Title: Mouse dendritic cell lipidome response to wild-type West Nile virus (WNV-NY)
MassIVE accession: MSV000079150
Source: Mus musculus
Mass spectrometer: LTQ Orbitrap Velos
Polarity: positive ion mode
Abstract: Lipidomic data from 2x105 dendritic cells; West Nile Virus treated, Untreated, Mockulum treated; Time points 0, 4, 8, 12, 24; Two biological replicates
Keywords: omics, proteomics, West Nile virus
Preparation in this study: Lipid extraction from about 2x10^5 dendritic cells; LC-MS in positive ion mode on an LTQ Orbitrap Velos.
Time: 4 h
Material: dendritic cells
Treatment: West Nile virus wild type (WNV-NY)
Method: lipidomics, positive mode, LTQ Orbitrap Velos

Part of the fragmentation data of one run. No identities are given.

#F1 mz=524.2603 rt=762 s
<mz>180.132 351.298 408.151 450.253 451.239 461.438 466.501 469.189 479.217 489.466 503.261 506.127 507.215 515.833</mz>
<intensity>108 115 182 116 414 101 175 144 106 125 117 999 520 101</intensity>

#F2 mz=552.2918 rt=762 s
<mz>331.133 377.097 387.197 395.106 433.158 451.169</mz>
<intensity>29 22 145 200 107 999</intensity>

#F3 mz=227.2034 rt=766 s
<mz>113.072 127.067 129.048 135.154 157.157 167.123 169.068 171.152 177.148 181.078 191.151 195.123 209.119 209.956</mz>
<intensity>38 51 38 43 38 57 113 45 171 81 222 933 999 51</intensity>

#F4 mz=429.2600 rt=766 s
<mz>98.985 125.920 139.870 149.046 167.058 195.975 208.955 210.042 225.046 318.925 341.021 354.180 359.032 370.966</mz>
<intensity>892 34 37 212 78 41 497 35 64 104 347 42 999 90</intensity>

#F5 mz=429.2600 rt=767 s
<mz>208.919 255.076 318.878 319.741 340.980 341.952 344.071 359.160 371.050 393.268 401.950 411.328 412.323 420.757</mz>
<intensity>92 31 999 40 940 120 46 39 48 30 58 187 34 72</intensity>

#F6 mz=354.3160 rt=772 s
<mz>103.015 175.091 186.086 266.974 294.071 296.280 309.114 311.843 318.296 319.303 325.231 336.137 337.241 347.927</mz>
<intensity>999 436 31 284 58 36 74 46 486 57 63 191 473 30</intensity>

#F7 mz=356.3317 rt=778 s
<mz>255.201 268.100 269.138 284.221 293.238 296.191 300.193 311.042 313.167 318.326 325.121 338.263 339.214 340.080</mz>
<intensity>105 129 131 351 78 91 104 271 100 322 76 999 393 103</intensity>

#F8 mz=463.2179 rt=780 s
<mz>286.334 289.268 290.167 319.130 390.305 403.125 405.391 407.136 417.301 427.298 428.191 445.231 446.176 449.054</mz>
<intensity>125 124 88 90 106 297 195 140 317 382 173 876 999 99</intensity>

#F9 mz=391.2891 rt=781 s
<mz>148.991 167.075 227.220 231.118 261.075 275.132 279.138 331.290 333.300 346.403 348.848 355.250 373.249 374.283</mz>
<intensity>958 252 23 22 163 22 999 42 34 31 66 31 130 66</intensity>

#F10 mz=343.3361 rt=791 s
<mz>215.120 231.179 240.100 243.038 255.201 280.268 283.032 287.099 311.017 312.973 315.172 325.145 326.237 327.126</mz>
<intensity>64 81 86 999 188 313 185 91 97 674 129 629 228 89</intensity>

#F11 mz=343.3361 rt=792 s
<mz>240.217 243.136 280.182 283.270 284.076 287.109 298.186 299.158 301.263 313.056 313.951 325.296 326.222 334.651</mz>
<intensity>376 616 741 339 208 197 371 243 263 999 220 917 328 190</intensity>

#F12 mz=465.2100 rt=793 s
<mz>311.197 375.296 384.259 407.355 409.371 420.281 422.914 428.102 429.394 443.488 447.285 448.154 455.699 456.869</mz>
<intensity>237 408 226 214 211 376 457 249 193 231 999 676 256 412</intensity>

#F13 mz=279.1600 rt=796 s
<mz>95.092 121.126 147.109 149.075 165.135 191.150 204.997 209.136 223.147 233.228 243.208 251.158 261.187 262.256</mz>
<intensity>88 68 177 201 154 75 470 99 88 127 462 77 999 237</intensity>

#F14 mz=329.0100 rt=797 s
<mz>98.985 174.994 176.991 187.114 195.038 253.000 268.266</mz>
<intensity>999 263 124 35 28 42 88</intensity>

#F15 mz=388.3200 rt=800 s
<mz>163.042 269.299 311.222 325.195 329.327 330.110 331.126 332.157 343.090 344.023 346.305 370.168 371.293 372.741</mz>
<intensity>409 113 96 155 90 55 69 190 549 51 53 237 999 97</intensity>

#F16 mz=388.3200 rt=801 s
<mz>163.048 245.107 255.312 269.242 283.120 307.348 311.097 325.244 329.292 331.145 332.195 343.094 370.241 371.216</mz>
<intensity>253 61 86 82 55 56 49 150 76 108 174 670 377 999</intensity>

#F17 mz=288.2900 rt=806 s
<mz>88.069 106.042 224.817 226.036 227.071 229.162 243.056 245.185 246.235 253.137 256.112 260.139 270.102 271.180</mz>
<intensity>109 999 88 71 398 107 100 61 144 148 239 66 620 604</intensity>

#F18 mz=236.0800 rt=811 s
<mz>110.001 124.088 156.998 158.004 164.158 190.790 193.022 194.026 218.189 218.966 219.049 222.890</mz>
<intensity>200 328 229 383 198 210 289 999 374 183 649 176</intensity>

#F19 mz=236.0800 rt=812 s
<mz>153.173 159.102 163.170 167.020 176.177 178.053 193.009 194.111 195.014 196.168 200.250 204.208 218.087 219.133</mz>
<intensity>32 39 26 32 133 105 76 120 999 51 34 69 475 897</intensity>

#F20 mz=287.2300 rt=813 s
<mz>97.006 98.985 125.001 160.978 162.976 177.069 222.971 224.968 244.266 245.270 269.192</mz>
<intensity>23 23 43 43 20 999 33 60 44 79 42</intensity>

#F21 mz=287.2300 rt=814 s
<mz>171.121 177.076 178.165 189.161 225.255 227.210 243.089 244.307 245.187 255.164 259.250 269.203 270.159 273.292</mz>
<intensity>32 999 49 32 39 62 32 34 227 538 38 530 52 34</intensity>

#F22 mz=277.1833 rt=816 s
<mz>147.063 159.100 161.131 165.095 183.123 201.130 203.152 217.250 221.110 231.147 235.170 236.041 259.227 260.225</mz>
<intensity>45 58 91 36 135 193 289 56 170 64 999 67 278 42</intensity>

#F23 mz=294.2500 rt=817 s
<mz>151.171 156.086 170.103 196.235 210.259 221.023 231.213 234.189 237.031 238.104 241.243 259.229 276.233 277.226</mz>
<intensity>35 116 117 87 58 36 55 45 34 487 106 327 999 856</intensity>

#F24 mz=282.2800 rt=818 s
<mz>109.127 111.077 114.154 121.056 128.171 141.984 149.176 165.170 184.209 191.235 205.186 247.235 264.308 265.222</mz>
<intensity>33 23 33 21 37 25 64 21 23 57 24 592 129 999</intensity>

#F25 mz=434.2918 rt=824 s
<mz>98.985 104.123 121.887 132.128 210.953 232.945 262.805 271.888 291.935 313.336 318.666 363.152</mz>
<intensity>999 45 38 33 179 40 35 39 37 40 40 39</intensity>

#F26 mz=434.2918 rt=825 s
<mz>319.748 321.011 321.968 322.951 323.909 324.918 349.042 390.434 399.349 416.152 417.085 419.433 422.839 426.285</mz>
<intensity>189 584 336 999 179 413 178 108 135 535 689 163 150 249</intensity>

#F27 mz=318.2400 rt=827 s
<mz>166.086 181.124 191.084 229.051 254.238 255.182 272.042 273.227 283.219 286.095 296.235 300.362 301.129 301.832</mz>
<intensity>110 47 93 50 63 46 156 172 125 82 48 999 560 166</intensity>

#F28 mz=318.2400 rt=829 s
<mz>178.181 189.066 190.896 241.259 247.961 249.008 256.928 258.240 277.155 283.125 287.033 300.129 301.115 304.138</mz>
<intensity>137 82 278 68 83 90 117 81 78 105 151 999 480 73</intensity>

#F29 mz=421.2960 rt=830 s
<mz>125.022 135.057 153.171 155.155 171.198 172.102 188.163 275.982 304.211 341.240 375.316 376.244 403.280 404.141</mz>
<intensity>113 105 56 74 90 999 322 708 78 140 164 656 228 208</intensity>

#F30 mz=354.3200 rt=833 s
<mz>96.900 103.054 175.132 210.244 267.031 269.088 298.220 309.904 312.335 318.268 319.288 325.252 336.323 337.293</mz>
<intensity>59 999 593 75 486 109 73 238 106 390 71 70 647 600</intensity>

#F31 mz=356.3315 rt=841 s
<mz>103.110 238.246 267.199 267.958 269.032 283.798 293.236 309.832 311.296 324.964 326.171 338.319 339.295 347.111</mz>
<intensity>301 300 313 497 451 641 498 573 999 243 776 736 633 364</intensity>

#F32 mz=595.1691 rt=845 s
<mz>407.000 509.069 539.121 539.891 565.148</mz>
<intensity>93 44 999 30 217</intensity>

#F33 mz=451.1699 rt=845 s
<mz>117.011 122.982 165.033 175.017 231.080 275.070 321.031 331.134 339.043 377.095 387.196 395.105 433.156 451.166</mz>
<intensity>146 115 310 157 123 92 105 999 141 455 175 517 145 99</intensity>

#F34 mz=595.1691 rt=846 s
<mz>407.041 509.097 539.095 565.184 595.161</mz>
<intensity>91 45 999 202 105</intensity>

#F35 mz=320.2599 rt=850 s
<mz>105.036 151.165 152.083 197.187 206.125 209.088 257.157 262.046 274.260 276.206 278.281 285.283 292.249 303.189</mz>
<intensity>344 169 86 999 226 95 562 151 172 142 155 153 156 798</intensity>

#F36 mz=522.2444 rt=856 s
<mz>252.136 449.091 459.228 463.314 464.536 466.056 480.102 486.474 503.453 504.340 505.152 506.075 514.033 516.510</mz>
<intensity>40 932 52 42 42 231 48 77 50 333 999 66 58 55</intensity>

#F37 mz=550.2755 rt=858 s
<mz>106.039 114.995 162.910 393.091 449.153 453.219</mz>
<intensity>64 55 62 512 999 75</intensity>

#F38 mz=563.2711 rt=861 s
<mz>467.828 487.558 489.707 503.068 505.472 507.318 518.240 531.179 545.375 546.503 547.790 551.865 553.873 554.803</mz>
<intensity>405 217 282 192 435 682 991 240 530 999 235 329 310 911</intensity>

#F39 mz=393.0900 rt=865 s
<mz>155.012 263.261 280.190 281.132 311.223 337.049 337.908 361.189 363.802 370.002 374.409 375.237 384.385</mz>
<intensity>37 30 39 32 20 999 61 40 23 20 46 133 40</intensity>

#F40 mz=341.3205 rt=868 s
<mz>96.887 132.848 196.127 217.134 224.904 233.152 262.053 279.238 324.286 324.991</mz>
<intensity>349 389 382 409 431 714 377 524 590 999</intensity>

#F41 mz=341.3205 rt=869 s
<mz>207.123 252.843 281.323 296.231 297.136 299.331 305.293 309.269 323.267 324.279 325.185</mz>
<intensity>25 22 127 999 38 75 41 43 205 84 93</intensity>

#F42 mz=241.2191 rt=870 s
<mz>94.976 109.086 129.019 171.108 181.217 185.142 191.145 195.121 199.087 205.160 209.119 213.062 223.150 224.093</mz>
<intensity>53 67 52 89 51 134 122 127 71 140 999 123 733 146</intensity>

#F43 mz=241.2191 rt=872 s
<mz>129.096 135.135 157.071 162.968 171.176 177.167 181.217 185.083 191.187 199.165 205.230 209.167 213.201 223.142</mz>
<intensity>33 52 73 41 30 48 146 95 240 63 206 934 99 999</intensity>

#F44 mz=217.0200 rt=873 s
<mz>111.119 119.048 147.127 155.068 157.181 158.012 161.121 167.148 173.179 175.212 176.004 185.172 199.161 200.154</mz>
<intensity>410 465 530 984 230 432 252 264 999 380 805 365 878 274</intensity>

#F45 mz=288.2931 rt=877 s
<mz>106.085 177.125 178.136 190.147 218.182 224.775 227.190 231.121 235.164 256.247 270.240 271.215 272.063 278.929</mz>
<intensity>999 54 95 37 41 65 503 57 43 255 587 342 55 77</intensity>

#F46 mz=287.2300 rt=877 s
<mz>98.985 125.001 160.978 162.975 177.069 222.971 224.968 244.266 245.269 269.193 269.271</mz>
<intensity>49 140 135 61 999 88 174 62 245 117 39</intensity>

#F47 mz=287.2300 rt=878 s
<mz>161.097 177.073 185.171 199.215 203.225 223.054 226.207 227.275 241.284 244.244 255.169 259.232 269.260 270.260</mz>
<intensity>67 376 65 74 92 65 60 309 134 79 963 83 999 368</intensity>

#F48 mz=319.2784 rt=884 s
<mz>151.026 191.160 241.208 243.236 257.305 259.222 261.232 273.161 274.213 275.158 283.317 291.337 301.132 302.152</mz>
<intensity>999 162 87 111 174 87 139 122 139 110 128 132 991 141</intensity>

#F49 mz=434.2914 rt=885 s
<mz>210.955 320.826 321.875 322.914 324.933 344.000 371.349 378.015 389.323 406.111 415.506 416.258 417.265 425.207</mz>
<intensity>135 184 135 999 152 62 95 65 72 79 109 287 132 111</intensity>

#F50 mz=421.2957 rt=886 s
<mz>107.078 135.087 153.177 155.061 171.105 172.091 188.106 276.180 305.299 358.399 375.417 376.249 403.337 404.231</mz>
<intensity>46 52 92 407 94 999 122 447 53 46 96 670 280 132</intensity>

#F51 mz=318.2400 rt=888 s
<mz>160.059 218.091 221.070 229.211 239.104 255.272 256.093 258.185 265.027 272.301 276.033 300.218 301.151 302.279</mz>
<intensity>127 94 109 86 99 93 114 103 82 143 90 999 264 502</intensity>

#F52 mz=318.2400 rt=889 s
<mz>221.159 243.118 254.282 255.232 258.204 263.326 269.332 282.345 283.320 289.359 291.046 296.228 300.279 301.288</mz>
<intensity>170 106 191 214 160 128 126 113 173 157 113 193 999 575</intensity>

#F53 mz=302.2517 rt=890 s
<mz>181.192 227.253 239.274 240.238 242.050 243.094 247.113 257.253 260.302 261.274 267.203 275.186 284.313 285.240</mz>
<intensity>149 176 148 659 119 180 156 328 187 97 140 159 999 870</intensity>

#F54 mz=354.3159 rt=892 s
<mz>103.066 162.803 175.141 214.127 267.038 269.175 285.008 294.129 295.162 309.244 318.267 325.229 336.291 337.299</mz>
<intensity>999 50 564 55 426 52 108 118 62 204 117 55 733 662</intensity>

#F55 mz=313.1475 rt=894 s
<mz>91.096 142.162 148.953 172.156 205.010 225.056 239.066 241.105 267.212 268.269 281.189 285.188 295.185 296.191</mz>
<intensity>227 310 267 218 999 95 248 389 113 102 125 76 777 101</intensity>

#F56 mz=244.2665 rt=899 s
<mz>85.037 131.142 150.160 152.068 175.164 184.164 186.146 187.231 189.132 203.149 212.209 216.159 226.190 227.221</mz>
<intensity>105 359 97 119 101 239 464 159 136 99 376 326 999 468</intensity>

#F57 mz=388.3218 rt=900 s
<mz>112.871 113.063 133.087 156.141 205.209 215.020 269.250 342.252 357.126 371.235 388.318</mz>
<intensity>31 31 122 30 38 49 99 51 999 87 140</intensity>

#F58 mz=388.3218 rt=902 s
<mz>163.054 269.337 331.206 332.260 342.292 343.238 344.299 353.215 357.168 357.950 370.250 371.297</mz>
<intensity>74 81 25 51 107 176 60 25 999 30 62 399</intensity>

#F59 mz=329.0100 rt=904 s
<mz>98.985 174.994 176.991 195.038 252.999 268.267</mz>
<intensity>999 254 130 29 29 75</intensity>

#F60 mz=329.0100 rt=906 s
<mz>99.062 175.007 176.965 250.994 252.930 268.220 269.031 283.099 310.299 311.203 319.828 321.088</mz>
<intensity>29 115 68 514 999 59 48 48 21 186 35 26</intensity>

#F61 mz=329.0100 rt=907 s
<mz>174.902 176.988 241.052 250.912 252.947 268.245 269.300 311.269</mz>
<intensity>85 24 20 544 999 70 26 187</intensity>

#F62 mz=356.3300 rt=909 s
<mz>153.951 158.829 164.036 199.075 260.018 277.798 285.013 286.013 287.010 326.045 333.962</mz>
<intensity>146 191 161 215 174 143 583 999 382 368 130</intensity>

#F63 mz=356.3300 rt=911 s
<mz>103.028 255.208 267.099 268.045 269.042 296.282 311.234 312.232 320.162 321.125 326.013 327.408 338.201 339.342</mz>
<intensity>196 126 283 266 440 171 999 146 187 257 332 150 929 435</intensity>

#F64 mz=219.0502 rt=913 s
<mz>95.097 121.109 140.950 145.106 163.140 173.079 175.185 176.141 178.010 201.231</mz>
<intensity>39 79 999 83 38 35 24 30 21 194</intensity>

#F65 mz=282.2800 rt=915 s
<mz>125.115 135.120 149.197 153.152 156.193 163.201 212.217 222.187 226.274 227.207 240.157 247.226 264.266 265.270</mz>
<intensity>31 31 31 25 27 40 34 24 30 28 31 480 109 999</intensity>

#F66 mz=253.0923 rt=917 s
<mz>99.064 125.113 151.097 174.998 177.039 193.120 195.109 197.242 207.168 211.054 217.259 221.080 235.183 243.782</mz>
<intensity>93 82 127 240 254 415 84 76 238 391 259 143 999 108</intensity>

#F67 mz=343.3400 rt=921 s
<mz>225.124 231.111 243.134 280.233 297.190 311.228 313.065 325.221 326.247 334.264</mz>
<intensity>21 28 137 999 30 28 242 160 66 24</intensity>

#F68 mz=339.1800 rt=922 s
<mz>142.941 227.049 283.112 321.281</mz>
<intensity>23 416 999 55</intensity>

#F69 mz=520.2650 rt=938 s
<mz>282.234 397.381 411.398 415.380 418.501 424.289 457.354 475.301 476.173 502.349 503.311 504.114 511.659 513.993</mz>
<intensity>42 26 23 27 26 29 52 31 28 136 999 49 41 29</intensity>

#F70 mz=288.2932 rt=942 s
<mz>106.131 158.068 177.180 178.089 218.134 225.790 227.279 230.901 233.224 242.246 256.162 270.286 271.318 278.798</mz>
<intensity>999 210 297 467 214 161 158 160 155 157 577 988 533 170</intensity>

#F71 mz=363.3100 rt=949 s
<mz>133.059 149.029 151.079 177.064 195.110 247.072 257.196 265.176 301.305 319.322 327.404 345.142 346.186</mz>
<intensity>225 57 32 192 999 150 281 23 83 74 22 88 20</intensity>

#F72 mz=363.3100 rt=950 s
<mz>89.010 133.046 148.995 151.069 177.118 195.062 247.123 257.194 265.111 275.061 301.314 319.320 345.295</mz>
<intensity>243 237 53 72 212 999 98 250 27 53 92 48 130</intensity>

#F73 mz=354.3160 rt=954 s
<mz>87.071 103.122 175.068 177.056 181.909 210.221 266.980 295.066 298.241 309.190 312.036 325.056 336.298 337.292</mz>
<intensity>42 999 496 43 55 42 328 65 90 145 68 51 632 465</intensity>

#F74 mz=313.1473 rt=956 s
<mz>91.005 129.160 149.021 165.092 205.124 223.256 239.164 241.210 253.093 267.218 269.745 281.312 295.177 296.254</mz>
<intensity>313 78 185 88 618 278 206 998 163 415 89 149 999 173</intensity>

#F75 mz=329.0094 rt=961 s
<mz>98.985 174.994 176.991 195.038 268.266</mz>
<intensity>999 164 76 22 110</intensity>

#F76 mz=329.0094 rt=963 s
<mz>175.025 177.005 250.993 252.936 253.728 268.249 293.158 311.185 311.965 320.069</mz>
<intensity>108 55 559 999 24 125 26 149 24 22</intensity>

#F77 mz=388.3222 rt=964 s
<mz>163.001 171.057 261.293 262.147 269.272 296.278 332.225 342.311 343.280 344.320 357.256 370.230 371.252 380.316</mz>
<intensity>53 39 50 67 46 46 78 252 243 254 40 254 999 65</intensity>

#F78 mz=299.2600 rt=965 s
<mz>199.169 225.092 239.195 243.146 253.190 255.221 257.164 263.231 264.279 267.224 271.260 281.146 282.180 283.072</mz>
<intensity>65 50 101 115 277 78 62 61 98 184 55 999 640 53</intensity>

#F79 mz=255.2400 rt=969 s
<mz>123.156 135.090 143.094 153.084 171.158 177.054 199.195 205.093 213.142 219.245 223.155 227.112 237.188 238.270</mz>
<intensity>110 65 62 63 86 95 147 110 68 375 406 87 999 115</intensity>

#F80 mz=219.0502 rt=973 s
<mz>106.971 121.101 133.004 135.104 141.007 149.179 163.164 175.098 177.112 178.036 201.155 202.185 203.123</mz>
<intensity>23 131 39 61 999 60 65 39 67 137 127 101 72</intensity>

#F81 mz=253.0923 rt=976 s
<mz>137.097 141.078 157.181 169.003 175.062 177.092 193.109 195.079 197.157 211.069 217.207 221.245 225.127 235.240</mz>
<intensity>113 95 94 80 127 137 242 94 85 322 247 112 70 999</intensity>

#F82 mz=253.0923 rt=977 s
<mz>137.090 141.165 151.086 171.099 174.974 176.979 193.096 195.015 197.120 207.244 211.029 217.136 221.191 235.088</mz>
<intensity>110 58 64 62 148 109 198 85 152 95 248 163 129 999</intensity>

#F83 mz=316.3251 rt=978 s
<mz>102.058 138.991 185.190 188.026 205.981 228.094 254.038 256.905 271.096 273.262 274.076 298.167 299.125 307.269</mz>
<intensity>135 159 198 230 155 226 191 295 395 314 275 765 204 999</intensity>

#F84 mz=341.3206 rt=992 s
<mz>228.998 269.134 281.199 283.285 285.225 296.206 299.218 309.083 323.167 324.163</mz>
<intensity>25 25 77 32 51 999 46 43 204 54</intensity>

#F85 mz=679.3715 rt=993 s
<mz>274.274 443.521 479.475 537.497 568.766 591.267 595.173 608.326 621.341 628.433 632.826 648.865 661.398 662.172</mz>
<intensity>422 196 328 207 180 187 158 165 260 277 313 190 999 992</intensity>

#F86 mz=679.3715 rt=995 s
<mz>282.009 312.328 345.165 390.305 396.445 412.154 502.494 508.494 533.673 539.291 584.748 619.379 661.260 662.420</mz>
<intensity>104 107 137 98 141 96 124 101 143 145 139 154 375 999</intensity>

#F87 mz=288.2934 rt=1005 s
<mz>177.055 178.161 212.144 213.173 218.243 225.065 227.162 229.224 232.079 242.103 243.227 253.223 269.259 271.248</mz>
<intensity>179 316 114 125 451 236 612 115 267 123 141 134 125 999</intensity>

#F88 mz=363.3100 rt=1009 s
<mz>89.051 133.072 149.064 151.122 177.092 195.080 195.842 213.169 247.051 257.229 265.135 301.316 319.284 345.238</mz>
<intensity>210 247 32 40 168 999 25 21 99 279 22 76 95 73</intensity>

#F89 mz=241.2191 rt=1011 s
<mz>95.120 113.024 135.141 143.132 159.205 171.211 177.196 181.219 185.230 198.997 205.234 209.169 223.222 224.194</mz>
<intensity>31 46 35 36 49 86 32 35 66 49 63 999 664 55</intensity>

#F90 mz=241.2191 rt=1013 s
<mz>113.099 121.162 171.138 173.220 185.104 191.204 195.196 196.156 199.175 205.170 209.124 213.147 223.138 224.097</mz>
<intensity>52 48 75 43 113 246 95 44 57 204 999 78 606 47</intensity>

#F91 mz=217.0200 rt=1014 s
<mz>71.097 115.082 151.193 155.119 159.166 171.073 173.032 175.180 176.012 181.145 185.188 189.111 199.211 200.127</mz>
<intensity>298 303 184 321 52 203 401 85 512 143 222 254 999 78</intensity>
